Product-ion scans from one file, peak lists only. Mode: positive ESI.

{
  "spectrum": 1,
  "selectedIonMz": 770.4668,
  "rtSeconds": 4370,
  "mass_to_charge": [86.0956, 104.1067, 184.0724, 342.3326, 478.3257, 496.3380, 497.3399, 550.2542, 653.3586, 673.2374],
  "I": [92, 933, 115, 37, 113, 999, 218, 36, 166, 46]
}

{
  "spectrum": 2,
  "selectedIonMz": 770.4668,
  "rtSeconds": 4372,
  "mass_to_charge": [86.0961, 104.1069, 105.1105, 184.0719, 478.3300, 496.3384, 497.3422, 550.2540, 653.3552],
  "I": [38, 787, 47, 113, 106, 999, 115, 38, 143]
}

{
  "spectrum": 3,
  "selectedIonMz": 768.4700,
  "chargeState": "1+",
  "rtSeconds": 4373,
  "mass_to_charge": [104.1070, 184.0720, 478.3268, 496.3390, 497.3407, 519.3106, 520.3276, 521.2831, 521.3235, 768.4645],
  "I": [707, 322, 181, 999, 303, 186, 142, 234, 282, 278]
}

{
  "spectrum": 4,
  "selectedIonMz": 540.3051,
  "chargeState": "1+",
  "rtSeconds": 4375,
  "mass_to_charge": [104.1059, 200.1638, 228.0798, 246.0480, 284.0619, 302.0696, 484.2732, 496.3370, 522.3331, 540.3027],
  "I": [963, 195, 239, 286, 218, 257, 999, 201, 193, 500]
}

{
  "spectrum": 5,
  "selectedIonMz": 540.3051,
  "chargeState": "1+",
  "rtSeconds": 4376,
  "mass_to_charge": [95.0844, 104.1062, 242.9974, 246.0417, 284.0590, 302.0743, 484.2774, 522.1736, 522.3356, 540.3018],
  "I": [111, 999, 144, 95, 182, 83, 844, 120, 366, 500]
}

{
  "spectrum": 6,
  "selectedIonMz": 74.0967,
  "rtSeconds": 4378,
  "mass_to_charge": [43.0419, 44.0502, 46.0657, 74.0968],
  "I": [127, 999, 262, 369]
}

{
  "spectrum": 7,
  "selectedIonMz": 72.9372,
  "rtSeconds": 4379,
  "mass_to_charge": [41.0265, 42.0344, 44.0499, 44.9975, 55.9353, 57.0578, 72.9375],
  "I": [386, 337, 170, 161, 999, 108, 691]
}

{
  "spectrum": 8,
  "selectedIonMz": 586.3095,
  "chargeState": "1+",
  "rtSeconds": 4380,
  "mass_to_charge": [86.0973, 104.1071, 437.1958, 459.2455, 460.2472, 518.3194, 519.3190],
  "I": [54, 741, 35, 483, 94, 999, 110]
}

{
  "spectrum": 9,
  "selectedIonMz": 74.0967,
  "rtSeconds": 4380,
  "mass_to_charge": [41.9584, 42.0341, 44.0500, 46.0659, 58.0296, 74.0964],
  "I": [74, 122, 43, 999, 300, 593]
}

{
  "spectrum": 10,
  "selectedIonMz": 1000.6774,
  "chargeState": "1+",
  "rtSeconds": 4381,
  "mass_to_charge": [104.1057, 459.2477, 496.3292, 518.3198, 519.3209, 520.3228],
  "I": [63, 44, 39, 999, 123, 33]
}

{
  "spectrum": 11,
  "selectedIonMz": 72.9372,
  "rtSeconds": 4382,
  "mass_to_charge": [44.0497, 45.0340, 55.9346, 56.0496, 56.0642, 56.6146, 57.0565, 72.9374],
  "I": [445, 124, 926, 439, 55, 35, 176, 999]
}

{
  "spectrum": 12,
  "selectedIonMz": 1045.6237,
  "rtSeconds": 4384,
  "mass_to_charge": [104.1072, 496.3351, 518.3202, 519.3248],
  "I": [71, 35, 999, 103]
}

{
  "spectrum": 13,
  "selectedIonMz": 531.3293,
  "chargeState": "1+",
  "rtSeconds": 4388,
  "mass_to_charge": [86.0957, 104.1068, 146.9817, 339.2894, 459.2467, 460.2482, 472.2501, 485.2625, 486.2652, 518.3224],
  "I": [254, 999, 313, 61, 596, 68, 203, 537, 109, 364]
}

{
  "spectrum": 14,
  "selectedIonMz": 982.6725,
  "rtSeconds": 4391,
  "mass_to_charge": [518.3198, 519.3210, 544.3359, 545.3397],
  "I": [270, 56, 999, 123]
}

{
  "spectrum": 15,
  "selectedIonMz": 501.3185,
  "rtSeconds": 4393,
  "mass_to_charge": [104.1061, 120.9659, 145.9969, 164.0076, 247.1661, 265.1718, 339.2867, 361.2709, 459.2469, 501.3171],
  "I": [32, 184, 44, 324, 28, 25, 210, 83, 358, 999]
}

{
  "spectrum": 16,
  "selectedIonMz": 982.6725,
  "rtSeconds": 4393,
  "mass_to_charge": [518.3190, 519.3232, 544.3360, 545.3388, 546.3411],
  "I": [304, 46, 999, 127, 31]
}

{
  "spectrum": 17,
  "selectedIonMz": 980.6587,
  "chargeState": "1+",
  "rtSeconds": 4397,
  "mass_to_charge": [86.0961, 104.1055, 485.2608, 518.3194, 519.3245, 544.3337, 545.3372, 568.3330, 950.8181, 965.4319],
  "I": [58, 74, 93, 734, 53, 999, 49, 257, 47, 61]
}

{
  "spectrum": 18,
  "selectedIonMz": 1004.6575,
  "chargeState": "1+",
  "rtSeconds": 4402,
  "mass_to_charge": [104.1059, 509.2625, 518.3149, 568.3360, 569.3400],
  "I": [122, 44, 37, 999, 100]
}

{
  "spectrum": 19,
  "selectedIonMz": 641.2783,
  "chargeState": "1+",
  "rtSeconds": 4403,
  "mass_to_charge": [104.1079, 278.9959, 307.0278, 339.2849, 353.0286, 539.2432, 558.3120, 585.2560, 595.2666, 641.2739],
  "I": [183, 199, 999, 393, 482, 254, 518, 214, 199, 668]
}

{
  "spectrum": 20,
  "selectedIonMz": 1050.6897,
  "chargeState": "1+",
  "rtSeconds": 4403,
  "mass_to_charge": [86.0956, 104.1084, 509.2618, 518.3206, 546.3547, 547.3564, 568.3361, 569.3404, 570.3445],
  "I": [40, 45, 39, 92, 232, 369, 999, 188, 34]
}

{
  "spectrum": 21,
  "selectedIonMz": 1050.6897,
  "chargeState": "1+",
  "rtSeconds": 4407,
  "mass_to_charge": [86.0956, 104.1072, 328.1198, 518.3177, 547.3549, 568.3351, 569.3438, 932.4502, 1006.2394, 1047.8282],
  "I": [94, 333, 99, 221, 176, 999, 149, 102, 100, 100]
}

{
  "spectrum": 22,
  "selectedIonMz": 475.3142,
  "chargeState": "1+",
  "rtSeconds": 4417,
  "mass_to_charge": [74.0351, 184.1384, 209.1171, 261.1442, 303.2271, 307.1886, 413.3006, 431.3152, 457.3054, 457.3641],
  "I": [611, 423, 448, 641, 999, 819, 572, 426, 565, 432]
}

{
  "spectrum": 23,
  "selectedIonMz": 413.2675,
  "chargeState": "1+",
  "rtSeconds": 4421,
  "mass_to_charge": [98.0968, 161.1312, 179.1445, 187.1450, 246.1539, 251.1949, 253.1956, 283.1627, 349.3034, 413.2645],
  "I": [153, 205, 108, 85, 130, 85, 98, 109, 133, 999]
}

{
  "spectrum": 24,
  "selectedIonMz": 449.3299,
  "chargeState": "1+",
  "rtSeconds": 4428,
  "mass_to_charge": [95.0848, 213.1620, 265.2141, 293.2069, 303.2303, 305.2424, 387.3191, 413.3415, 431.3129, 431.3398],
  "I": [811, 409, 427, 606, 402, 378, 479, 713, 408, 999]
}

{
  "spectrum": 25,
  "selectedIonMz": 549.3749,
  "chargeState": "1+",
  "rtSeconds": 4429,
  "mass_to_charge": [71.0864, 104.1088, 269.1314, 289.1776, 299.2330, 429.7433, 485.2148, 513.3530, 531.3586, 549.3732],
  "I": [76, 54, 49, 160, 46, 51, 44, 131, 121, 999]
}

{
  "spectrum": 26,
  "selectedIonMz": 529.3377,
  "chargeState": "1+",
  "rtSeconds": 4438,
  "mass_to_charge": [44.0501, 45.0529, 62.0607, 93.0703, 287.1596, 305.1707, 307.1874, 357.2975, 387.2842, 388.2913],
  "I": [999, 110, 207, 65, 223, 179, 127, 58, 91, 456]
}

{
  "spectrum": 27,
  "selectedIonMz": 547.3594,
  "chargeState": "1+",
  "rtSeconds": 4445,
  "mass_to_charge": [86.0957, 104.1066, 105.1097, 146.9793, 166.0620, 184.0727, 185.0757, 317.2055, 488.2679, 547.3549],
  "I": [88, 501, 259, 67, 81, 391, 108, 152, 247, 999]
}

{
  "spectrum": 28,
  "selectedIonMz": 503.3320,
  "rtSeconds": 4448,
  "mass_to_charge": [145.9966, 261.1448, 279.1551, 283.1851, 442.2421, 445.2724, 459.2452, 460.2497, 461.2531, 503.3271],
  "I": [72, 135, 315, 678, 274, 69, 132, 999, 86, 729]
}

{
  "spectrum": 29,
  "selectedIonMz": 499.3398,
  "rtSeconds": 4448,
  "mass_to_charge": [104.1053, 123.1152, 136.0811, 197.7962, 205.1157, 206.1164, 318.2191, 402.2101, 481.3418, 499.3352],
  "I": [127, 96, 109, 125, 75, 66, 61, 106, 112, 999]
}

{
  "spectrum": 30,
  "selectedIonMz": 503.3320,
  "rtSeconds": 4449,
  "mass_to_charge": [86.0959, 261.1437, 279.1555, 283.1872, 340.2896, 442.2358, 445.2696, 459.2424, 460.2511, 503.3319],
  "I": [174, 120, 128, 451, 120, 272, 65, 278, 999, 273]
}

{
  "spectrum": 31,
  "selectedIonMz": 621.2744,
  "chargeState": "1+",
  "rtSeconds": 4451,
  "mass_to_charge": [104.1049, 184.0721, 235.9481, 485.2724, 519.2425, 520.2402, 549.2383, 562.1998, 575.2635, 621.2697],
  "I": [349, 200, 132, 175, 298, 172, 201, 157, 152, 999]
}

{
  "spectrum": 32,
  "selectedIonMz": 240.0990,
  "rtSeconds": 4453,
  "mass_to_charge": [61.0840, 86.0966, 98.9813, 104.1061, 125.0012, 181.0275, 240.0961],
  "I": [155, 999, 130, 427, 442, 92, 178]
}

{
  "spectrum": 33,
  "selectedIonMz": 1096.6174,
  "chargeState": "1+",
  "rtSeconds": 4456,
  "mass_to_charge": [104.1066, 147.0726, 242.1474, 360.9818, 544.3330, 545.3313, 546.3430, 758.3200, 1063.1588, 1096.6118],
  "I": [134, 57, 47, 143, 312, 52, 46, 53, 50, 999]
}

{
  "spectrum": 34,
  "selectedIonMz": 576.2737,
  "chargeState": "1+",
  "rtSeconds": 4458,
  "mass_to_charge": [86.0971, 104.1061, 222.0890, 252.9517, 282.0152, 337.1839, 520.2039, 520.2446, 558.3743, 576.2743],
  "I": [443, 391, 119, 196, 103, 233, 96, 699, 90, 999]
}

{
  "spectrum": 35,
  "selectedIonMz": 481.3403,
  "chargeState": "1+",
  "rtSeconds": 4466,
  "mass_to_charge": [44.0503, 62.0601, 69.0707, 86.0952, 104.1058, 181.0251, 184.0743, 295.2276, 340.2906, 481.3445],
  "I": [799, 154, 126, 117, 205, 145, 116, 125, 623, 999]
}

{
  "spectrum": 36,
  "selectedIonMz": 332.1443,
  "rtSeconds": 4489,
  "mass_to_charge": [127.9880, 141.9718, 170.0023, 206.0349, 210.0312, 251.0473, 264.0798, 282.1158, 284.1122, 328.1208],
  "I": [674, 999, 812, 738, 741, 683, 939, 814, 729, 851]
}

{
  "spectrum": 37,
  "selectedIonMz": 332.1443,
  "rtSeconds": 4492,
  "mass_to_charge": [95.0862, 113.9760, 133.9819, 141.9718, 147.9966, 187.0189, 189.0337, 196.0159, 251.0736, 265.0853],
  "I": [498, 451, 515, 847, 839, 999, 571, 669, 651, 510]
}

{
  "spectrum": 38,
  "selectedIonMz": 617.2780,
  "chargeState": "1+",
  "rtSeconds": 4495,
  "mass_to_charge": [278.9930, 293.9538, 307.0250, 308.0263, 353.0304, 405.0219, 441.3257, 515.2482, 571.2740, 617.2758],
  "I": [163, 132, 919, 150, 330, 115, 133, 484, 176, 999]
}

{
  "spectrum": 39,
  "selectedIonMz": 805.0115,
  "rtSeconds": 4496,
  "mass_to_charge": [104.1071, 485.2628, 544.3362, 545.3393],
  "I": [451, 182, 999, 246]
}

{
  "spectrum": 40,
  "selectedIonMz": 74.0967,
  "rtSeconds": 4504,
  "mass_to_charge": [42.0335, 44.0495, 46.0667, 56.9341, 74.0966],
  "I": [484, 240, 999, 110, 280]
}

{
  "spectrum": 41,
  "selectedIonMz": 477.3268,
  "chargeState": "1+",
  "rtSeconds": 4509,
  "mass_to_charge": [133.1010, 183.0959, 184.0730, 209.1131, 291.1934, 317.2048, 317.2406, 335.2175, 361.2346, 459.3348],
  "I": [198, 470, 170, 223, 256, 999, 267, 842, 618, 195]
}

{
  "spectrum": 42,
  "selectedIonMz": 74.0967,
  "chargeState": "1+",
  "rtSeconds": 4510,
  "mass_to_charge": [42.0333, 44.0508, 46.0658, 47.9957, 57.9337, 58.0283],
  "I": [72, 506, 999, 41, 249, 78]
}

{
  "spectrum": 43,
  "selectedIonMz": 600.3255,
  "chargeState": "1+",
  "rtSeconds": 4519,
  "mass_to_charge": [86.0956, 104.1071, 451.2155, 473.2622, 532.3359, 533.3380],
  "I": [38, 471, 31, 400, 999, 94]
}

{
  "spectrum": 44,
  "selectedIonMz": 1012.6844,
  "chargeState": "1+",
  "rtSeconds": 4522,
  "mass_to_charge": [86.0961, 104.1072, 504.3423, 532.3358, 533.3428],
  "I": [32, 137, 107, 999, 73]
}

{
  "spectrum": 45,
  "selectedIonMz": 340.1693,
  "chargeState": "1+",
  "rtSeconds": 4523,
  "mass_to_charge": [76.0391, 141.9710, 155.9860, 170.0018, 184.0163, 224.0495, 238.0634, 251.0722, 252.0813, 294.1785],
  "I": [249, 543, 999, 418, 232, 289, 297, 949, 254, 250]
}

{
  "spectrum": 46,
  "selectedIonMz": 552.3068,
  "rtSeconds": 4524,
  "mass_to_charge": [46.0657, 104.1063, 120.9654, 145.9977, 389.2982, 491.2509, 499.3817, 509.2625, 510.2662, 552.3052],
  "I": [56, 195, 56, 59, 65, 146, 71, 999, 80, 512]
}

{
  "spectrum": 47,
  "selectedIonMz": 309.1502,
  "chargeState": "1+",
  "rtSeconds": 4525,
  "mass_to_charge": [134.9884, 149.0042, 189.0336, 193.0665, 237.0542, 239.0731, 303.1011, 305.1185, 307.1334, 309.1500],
  "I": [122, 159, 223, 117, 186, 191, 117, 434, 999, 963]
}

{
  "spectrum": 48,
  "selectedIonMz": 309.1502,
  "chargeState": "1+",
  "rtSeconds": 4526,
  "mass_to_charge": [122.9892, 141.9710, 165.0341, 168.9937, 189.0350, 237.0542, 277.1998, 305.1195, 307.1345, 309.1504],
  "I": [126, 191, 242, 135, 146, 131, 209, 311, 999, 869]
}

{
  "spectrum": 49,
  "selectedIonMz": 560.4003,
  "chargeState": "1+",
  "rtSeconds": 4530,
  "mass_to_charge": [60.0813, 104.1063, 184.0749, 292.1932, 306.1820, 382.3454, 483.3588, 501.2364, 542.3906, 560.3973],
  "I": [37, 108, 44, 41, 31, 37, 29, 56, 66, 999]
}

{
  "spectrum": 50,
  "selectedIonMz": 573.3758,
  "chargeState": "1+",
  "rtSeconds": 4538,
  "mass_to_charge": [86.0957, 89.0567, 104.1064, 184.0723, 185.0752, 251.1402, 351.2090, 511.3693, 555.3574, 573.3745],
  "I": [19, 27, 231, 194, 36, 18, 19, 25, 69, 999]
}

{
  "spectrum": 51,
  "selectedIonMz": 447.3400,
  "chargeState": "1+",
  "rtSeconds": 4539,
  "mass_to_charge": [95.0852, 169.0814, 201.1610, 301.2119, 319.2215, 383.3307, 387.3235, 401.3410, 411.3244, 429.3350],
  "I": [243, 583, 240, 218, 999, 258, 368, 261, 545, 574]
}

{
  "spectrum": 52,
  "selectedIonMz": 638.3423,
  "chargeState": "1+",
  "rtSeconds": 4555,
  "mass_to_charge": [104.1068, 184.0736, 489.2318, 511.2774, 570.3513, 571.3528],
  "I": [399, 137, 66, 221, 999, 102]
}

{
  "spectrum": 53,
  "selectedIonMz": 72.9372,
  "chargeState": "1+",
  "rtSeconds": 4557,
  "mass_to_charge": [42.0329, 44.0135, 44.9986, 55.0181, 55.0536, 55.9345, 57.0580, 70.0657, 72.9376],
  "I": [116, 66, 39, 112, 102, 999, 132, 77, 543]
}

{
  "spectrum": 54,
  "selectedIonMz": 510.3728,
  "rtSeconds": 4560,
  "mass_to_charge": [46.0659, 68.0581, 86.0952, 104.1070, 146.9811, 184.0725, 258.1118, 457.3292, 492.3406, 510.3791],
  "I": [45, 35, 59, 536, 42, 529, 43, 42, 80, 999]
}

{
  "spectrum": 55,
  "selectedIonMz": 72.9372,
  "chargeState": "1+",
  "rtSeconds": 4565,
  "mass_to_charge": [42.0351, 44.0501, 44.9965, 45.0138, 55.9342, 56.0498, 57.0579, 72.9372],
  "I": [60, 250, 80, 52, 955, 68, 97, 999]
}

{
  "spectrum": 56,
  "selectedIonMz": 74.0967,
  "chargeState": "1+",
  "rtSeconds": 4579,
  "mass_to_charge": [41.0386, 42.0351, 44.0504, 45.0574, 46.0652, 56.0507, 56.9352, 74.0958],
  "I": [57, 45, 515, 57, 999, 35, 84, 265]
}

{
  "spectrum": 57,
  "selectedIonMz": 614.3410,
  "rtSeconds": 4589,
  "mass_to_charge": [86.0952, 146.9813, 341.3000, 487.2783, 488.2773, 546.3514, 547.3535],
  "I": [50, 95, 31, 324, 36, 999, 121]
}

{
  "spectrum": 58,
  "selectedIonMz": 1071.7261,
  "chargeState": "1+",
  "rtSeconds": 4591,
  "mass_to_charge": [146.9812, 341.3042, 487.2738, 488.2835, 524.3723, 546.3516, 547.3553, 548.3576, 1069.7122, 1071.7223],
  "I": [26, 7, 18, 22, 12, 169, 145, 102, 14, 999]
}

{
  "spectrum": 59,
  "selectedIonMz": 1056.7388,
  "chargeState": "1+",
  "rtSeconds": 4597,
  "mass_to_charge": [104.1060, 518.3143, 524.3647, 530.3531, 531.3619, 532.3564, 546.3528, 547.3538, 548.3561, 1056.7264],
  "I": [105, 73, 54, 292, 47, 67, 999, 208, 165, 603]
}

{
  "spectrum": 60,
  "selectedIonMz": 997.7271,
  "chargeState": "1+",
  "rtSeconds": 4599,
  "mass_to_charge": [104.1061, 530.3564, 531.3610, 532.3585, 546.3512, 547.3522, 548.3566],
  "I": [77, 999, 714, 59, 115, 56, 31]
}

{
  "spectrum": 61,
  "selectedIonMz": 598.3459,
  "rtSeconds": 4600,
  "mass_to_charge": [60.0802, 86.0957, 104.1070, 184.0701, 449.2393, 471.2836, 530.3557, 531.3586],
  "I": [33, 50, 430, 30, 68, 437, 999, 121]
}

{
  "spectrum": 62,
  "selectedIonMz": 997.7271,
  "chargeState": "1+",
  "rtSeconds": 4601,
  "mass_to_charge": [104.0321, 185.0743, 520.3232, 530.3572, 531.3596, 546.3492, 547.3484, 561.4109, 877.1110, 993.8187],
  "I": [77, 82, 64, 999, 509, 268, 129, 61, 64, 77]
}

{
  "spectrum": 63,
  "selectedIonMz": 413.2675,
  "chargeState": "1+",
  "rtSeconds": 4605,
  "mass_to_charge": [97.0620, 107.0685, 187.1110, 215.1355, 279.2121, 339.2968, 369.2728, 377.3201, 395.3265, 413.2664],
  "I": [80, 110, 100, 82, 115, 78, 114, 81, 78, 999]
}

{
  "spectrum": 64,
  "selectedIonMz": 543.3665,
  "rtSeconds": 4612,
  "mass_to_charge": [86.0948, 104.1063, 146.9810, 184.0710, 205.1179, 264.1317, 484.2463, 485.2614, 499.3723, 543.3646],
  "I": [21, 80, 18, 82, 51, 120, 19, 25, 29, 999]
}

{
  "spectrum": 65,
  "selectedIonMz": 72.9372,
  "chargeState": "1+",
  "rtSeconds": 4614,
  "mass_to_charge": [42.0344, 44.0495, 44.3746, 44.9965, 45.0544, 55.9345, 56.0484, 57.0580, 72.9374],
  "I": [232, 187, 55, 128, 32, 668, 42, 120, 999]
}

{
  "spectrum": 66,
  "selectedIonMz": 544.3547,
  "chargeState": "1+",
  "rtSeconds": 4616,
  "mass_to_charge": [104.1066, 146.9817, 184.0714, 185.0726, 205.1157, 264.1320, 459.2473, 460.2480, 485.2603, 500.3778],
  "I": [999, 51, 637, 76, 74, 52, 158, 60, 475, 99]
}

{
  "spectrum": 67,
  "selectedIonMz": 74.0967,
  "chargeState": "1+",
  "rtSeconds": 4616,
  "mass_to_charge": [44.0502, 45.0574, 46.0658, 56.9347, 74.0961],
  "I": [159, 145, 999, 67, 175]
}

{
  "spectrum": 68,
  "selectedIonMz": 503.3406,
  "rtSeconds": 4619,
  "mass_to_charge": [86.0583, 86.0956, 121.0990, 195.0957, 279.1553, 335.2164, 459.3412, 461.2631, 467.3853, 503.3360],
  "I": [58, 46, 69, 52, 45, 806, 58, 78, 51, 999]
}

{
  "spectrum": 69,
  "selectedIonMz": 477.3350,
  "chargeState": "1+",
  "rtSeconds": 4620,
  "mass_to_charge": [183.0971, 261.1473, 291.1877, 305.2051, 317.2060, 318.2096, 335.2169, 433.3288, 459.3454, 477.3381],
  "I": [461, 46, 30, 48, 704, 54, 209, 45, 42, 999]
}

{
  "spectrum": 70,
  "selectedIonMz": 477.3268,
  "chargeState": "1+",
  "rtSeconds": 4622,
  "mass_to_charge": [183.0984, 184.1003, 261.1442, 305.2058, 317.2069, 318.2100, 335.2190, 413.3398, 433.3269, 459.3724],
  "I": [645, 54, 47, 110, 999, 48, 251, 56, 80, 44]
}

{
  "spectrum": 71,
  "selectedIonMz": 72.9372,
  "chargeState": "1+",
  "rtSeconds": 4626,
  "mass_to_charge": [43.0370, 44.0491, 44.3468, 45.0333, 55.9345, 57.0570, 72.9364],
  "I": [98, 521, 37, 63, 999, 80, 697]
}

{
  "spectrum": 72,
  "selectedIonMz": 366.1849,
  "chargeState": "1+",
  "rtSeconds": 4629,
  "mass_to_charge": [133.9805, 141.9708, 155.9861, 170.0022, 237.0547, 238.0642, 275.0707, 277.0875, 291.1019, 334.1575],
  "I": [365, 450, 697, 521, 507, 474, 347, 999, 377, 403]
}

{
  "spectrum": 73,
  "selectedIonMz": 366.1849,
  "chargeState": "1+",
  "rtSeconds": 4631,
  "mass_to_charge": [133.9804, 141.9697, 155.9861, 170.0020, 237.0559, 238.0641, 277.0866, 278.0941, 291.1039, 332.1424],
  "I": [496, 783, 762, 509, 615, 444, 999, 364, 362, 429]
}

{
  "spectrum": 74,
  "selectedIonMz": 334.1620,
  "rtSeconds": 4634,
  "mass_to_charge": [133.9803, 141.9700, 155.9855, 170.0006, 192.0186, 237.0540, 277.0871, 289.0881, 331.1341, 332.1534],
  "I": [565, 485, 795, 396, 319, 460, 999, 329, 446, 409]
}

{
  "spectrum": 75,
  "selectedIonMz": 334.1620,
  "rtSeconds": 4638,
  "mass_to_charge": [133.9809, 141.9699, 155.9853, 238.0632, 263.0685, 275.0710, 277.0852, 331.1314, 332.1547, 334.1662],
  "I": [124, 242, 211, 202, 136, 186, 323, 120, 137, 999]
}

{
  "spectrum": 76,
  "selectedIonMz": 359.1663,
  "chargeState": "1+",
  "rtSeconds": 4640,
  "mass_to_charge": [134.9885, 146.9893, 149.0026, 163.0194, 182.0003, 189.0342, 191.0149, 209.0216, 357.1501, 359.1658],
  "I": [166, 254, 178, 188, 141, 172, 301, 198, 289, 999]
}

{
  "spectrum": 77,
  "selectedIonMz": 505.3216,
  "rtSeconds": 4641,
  "mass_to_charge": [195.0016, 342.3077, 444.2554, 461.2635, 462.2665, 463.2701],
  "I": [34, 81, 165, 94, 999, 54]
}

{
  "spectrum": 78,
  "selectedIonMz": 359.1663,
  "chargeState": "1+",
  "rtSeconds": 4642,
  "mass_to_charge": [159.1147, 161.0032, 164.9988, 168.9956, 183.0094, 191.0127, 221.0251, 227.0501, 357.1499, 359.1667],
  "I": [125, 155, 99, 168, 130, 278, 103, 103, 247, 999]
}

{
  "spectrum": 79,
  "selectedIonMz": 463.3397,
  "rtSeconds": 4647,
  "mass_to_charge": [44.0500, 123.0802, 137.1308, 142.0235, 215.1756, 257.0446, 310.3072, 381.3139, 445.1939, 463.3377],
  "I": [999, 122, 86, 79, 65, 179, 104, 70, 61, 525]
}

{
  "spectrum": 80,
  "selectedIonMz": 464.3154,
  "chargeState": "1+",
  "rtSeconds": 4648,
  "mass_to_charge": [44.0498, 81.0712, 152.0695, 310.3073, 333.2347, 421.2846, 428.3105, 442.1443],
  "I": [999, 200, 116, 175, 50, 75, 67, 93]
}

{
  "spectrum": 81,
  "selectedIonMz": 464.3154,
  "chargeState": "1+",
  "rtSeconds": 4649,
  "mass_to_charge": [44.0496, 57.0692, 223.1439, 315.2967, 405.1959],
  "I": [999, 178, 102, 204, 62]
}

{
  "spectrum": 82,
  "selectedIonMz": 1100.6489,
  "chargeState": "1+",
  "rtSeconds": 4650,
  "mass_to_charge": [86.0953, 104.1057, 171.9699, 508.3585, 527.3852, 546.3530, 548.3484, 1069.7183, 1070.7236, 1100.6401],
  "I": [36, 108, 35, 75, 64, 169, 33, 34, 39, 999]
}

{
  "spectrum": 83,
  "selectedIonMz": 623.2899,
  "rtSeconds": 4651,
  "mass_to_charge": [89.0594, 104.1092, 196.0235, 282.9900, 357.0182, 487.2895, 506.3521, 521.2541, 578.2914, 623.2850],
  "I": [258, 513, 325, 999, 346, 893, 362, 750, 367, 644]
}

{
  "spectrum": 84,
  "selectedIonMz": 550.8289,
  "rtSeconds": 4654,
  "mass_to_charge": [86.0971, 104.1069, 184.0729, 240.0992, 311.0205, 341.3034, 506.3595, 521.2520, 522.2606, 524.3662],
  "I": [153, 999, 474, 135, 64, 146, 572, 174, 248, 94]
}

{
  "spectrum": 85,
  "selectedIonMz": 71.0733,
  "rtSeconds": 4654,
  "mass_to_charge": [43.0175, 43.0422, 55.0401, 56.0497, 56.1397, 56.3322],
  "I": [394, 230, 155, 999, 56, 135]
}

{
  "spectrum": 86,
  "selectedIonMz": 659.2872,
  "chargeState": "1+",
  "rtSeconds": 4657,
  "mass_to_charge": [45.0332, 133.0954, 184.0745, 256.9528, 389.2963, 391.1603, 404.1792, 478.3277, 547.3552, 659.2863],
  "I": [101, 63, 79, 13, 10, 33, 11, 10, 28, 999]
}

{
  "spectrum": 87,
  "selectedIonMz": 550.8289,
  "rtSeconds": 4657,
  "mass_to_charge": [86.0965, 104.1074, 184.0729, 211.0325, 240.0988, 506.3588, 507.3622, 521.2596, 522.2637, 524.3674],
  "I": [131, 999, 291, 63, 124, 641, 110, 95, 187, 106]
}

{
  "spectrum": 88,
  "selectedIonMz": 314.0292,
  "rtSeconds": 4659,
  "mass_to_charge": [86.0970, 104.1071, 196.9500, 198.9295, 211.9382, 223.9958, 239.9925, 240.9993, 254.9570, 256.0220],
  "I": [416, 255, 253, 193, 138, 258, 451, 558, 413, 999]
}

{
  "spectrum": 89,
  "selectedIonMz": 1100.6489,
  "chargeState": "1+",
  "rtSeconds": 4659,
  "mass_to_charge": [104.1070, 105.1101, 524.3703, 546.3510, 547.3530, 874.0715, 1041.5708, 1048.6694, 1069.7162, 1100.6437],
  "I": [314, 47, 61, 336, 47, 46, 33, 39, 43, 999]
}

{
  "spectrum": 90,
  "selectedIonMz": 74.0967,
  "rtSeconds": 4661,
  "mass_to_charge": [44.0490, 45.0574, 46.0651, 56.9351, 58.0658, 59.0627, 74.0957],
  "I": [569, 581, 999, 179, 151, 111, 696]
}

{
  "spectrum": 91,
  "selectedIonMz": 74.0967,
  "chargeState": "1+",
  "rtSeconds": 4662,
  "mass_to_charge": [44.0494, 45.0556, 46.0655, 46.0919, 46.4846, 57.0328, 74.0967],
  "I": [197, 153, 999, 32, 91, 252, 367]
}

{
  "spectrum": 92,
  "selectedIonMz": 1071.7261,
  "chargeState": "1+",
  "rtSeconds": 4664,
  "mass_to_charge": [104.1076, 118.1237, 435.3320, 524.3644, 546.3531, 547.3528, 548.3552, 906.5685, 1021.5909, 1071.7228],
  "I": [157, 40, 57, 102, 415, 192, 56, 32, 36, 999]
}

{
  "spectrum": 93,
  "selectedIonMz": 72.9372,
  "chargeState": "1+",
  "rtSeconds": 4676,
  "mass_to_charge": [42.0358, 44.0505, 44.9969, 55.0539, 55.9342, 56.0507, 56.2879, 58.0418, 72.9369],
  "I": [159, 207, 87, 29, 250, 182, 11, 84, 999]
}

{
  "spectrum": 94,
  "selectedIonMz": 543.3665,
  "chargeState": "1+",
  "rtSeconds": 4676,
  "mass_to_charge": [104.1068, 105.1121, 146.9802, 184.0731, 484.2434, 485.2603, 499.3719, 506.3658, 513.8130, 543.3653],
  "I": [424, 25, 34, 70, 28, 73, 47, 19, 29, 999]
}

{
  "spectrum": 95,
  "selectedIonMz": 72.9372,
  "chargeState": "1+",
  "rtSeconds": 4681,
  "mass_to_charge": [42.0344, 43.0003, 44.0495, 45.0337, 55.9351, 55.9623, 56.0588, 56.9659, 57.0552, 72.9374],
  "I": [277, 141, 220, 224, 999, 35, 60, 63, 31, 903]
}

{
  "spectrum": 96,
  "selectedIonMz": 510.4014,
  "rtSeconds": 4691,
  "mass_to_charge": [81.0703, 104.1071, 184.0721, 189.1622, 340.2522, 343.2623, 359.2950, 439.3521, 457.3651, 475.3758],
  "I": [131, 220, 185, 130, 238, 164, 141, 654, 658, 999]
}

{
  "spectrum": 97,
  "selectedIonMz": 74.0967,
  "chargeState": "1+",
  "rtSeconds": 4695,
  "mass_to_charge": [42.0334, 44.0505, 46.0660, 56.9351, 74.0966],
  "I": [151, 190, 999, 43, 294]
}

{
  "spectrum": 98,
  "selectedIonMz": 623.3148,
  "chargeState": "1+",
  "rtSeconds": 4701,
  "mass_to_charge": [60.0817, 86.0969, 184.0720, 185.0757, 265.0063, 283.0170, 341.3030, 381.2987, 443.2515, 623.3154],
  "I": [25, 27, 430, 81, 77, 149, 56, 29, 239, 999]
}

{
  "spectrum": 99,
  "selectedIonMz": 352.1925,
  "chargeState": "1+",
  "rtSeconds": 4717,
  "mass_to_charge": [168.9943, 227.0742, 255.0976, 279.2153, 305.1193, 307.1338, 309.1495, 310.1523, 311.1648],
  "I": [33, 45, 33, 390, 39, 184, 581, 96, 999]
}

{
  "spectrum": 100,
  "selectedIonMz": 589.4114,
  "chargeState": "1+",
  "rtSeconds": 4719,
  "mass_to_charge": [557.3803, 558.3826],
  "I": [999, 130]
}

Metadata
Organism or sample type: Homo sapiens
Mass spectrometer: 6545 Q-TOF LC/MS
Project: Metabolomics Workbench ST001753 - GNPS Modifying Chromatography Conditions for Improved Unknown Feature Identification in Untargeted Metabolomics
